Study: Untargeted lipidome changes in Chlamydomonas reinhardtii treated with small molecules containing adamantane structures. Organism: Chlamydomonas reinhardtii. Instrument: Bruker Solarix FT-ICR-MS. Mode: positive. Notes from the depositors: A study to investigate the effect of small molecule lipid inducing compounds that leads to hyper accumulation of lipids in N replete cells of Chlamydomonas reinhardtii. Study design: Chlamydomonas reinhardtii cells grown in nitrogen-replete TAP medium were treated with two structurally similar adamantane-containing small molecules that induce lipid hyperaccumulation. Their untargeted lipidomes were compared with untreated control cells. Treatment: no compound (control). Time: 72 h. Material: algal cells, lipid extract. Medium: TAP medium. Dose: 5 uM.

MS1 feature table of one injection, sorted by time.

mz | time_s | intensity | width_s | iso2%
753.701 | 1277 | 1.7e6 | 6 | -
803.479 | 1278 | 6.6e6 | 6 | -
753.969 | 1279 | 6.9e6 | 3 | -
767.457 | 1279 | 3.8e6 | 7 | -
1511.434 | 1279 | 3.0e6 | 11 | -
1671.990 | 1279 | 1.9e6 | 8 | -
767.388 | 1279 | 5.5e6 | 11 | -
796.481 | 1279 | 4.6e6 | 17 | -
763.299 | 1279 | 3.8e6 | 5 | -
1512.656 | 1279 | 2.9e6 | 4 | -
254.183 | 1279 | 2.7e6 | 3 | -
398.252 | 1279 | 2.0e6 | 12 | -
583.400 | 1280 | 5.2e6 | 9 | -
767.339 | 1280 | 4.0e6 | 9 | -
1509.358 | 1280 | 2.5e6 | 11 | -
647.395 | 1280 | 2.2e6 | 7 | -
789.490 | 1280 | 2.1e6 | 4 | -
646.927 | 1280 | 1.8e6 | 7 | -
383.704 | 1280 | 1.8e6 | 11 | -
767.430 | 1281 | 5.4e6 | 6 | -
796.507 | 1281 | 4.6e6 | 6 | -
796.431 | 1281 | 3.4e6 | 11 | -
926.458 | 1281 | 2.5e6 | 12 | -
1670.978 | 1281 | 2.0e6 | 7 | -
805.486 | 1281 | 1.7e6 | 7 | -
796.553 | 1281 | 4.5e6 | 13 | -
1513.447 | 1281 | 2.3e6 | 13 | -
926.558 | 1282 | 6.0e6 | 10 | -
1514.904 | 1282 | 4.4e6 | 6 | -
926.392 | 1282 | 2.9e6 | 10 | -
1513.650 | 1282 | 2.7e6 | 9 | -
797.485 | 1282 | 2.6e6 | 15 | -
1696.980 | 1282 | 2.5e6 | 4 | -
698.480 | 1282 | 2.0e6 | 13 | -
647.890 | 1282 | 1.9e6 | 3 | -
1940.933 | 1283 | 4.8e6 | 4 | -
796.526 | 1283 | 4.0e6 | 7 | -
1945.144 | 1283 | 3.0e6 | 4 | -
381.276 | 1283 | 1.8e6 | 5 | -
754.986 | 1283 | 1.8e6 | 8 | -
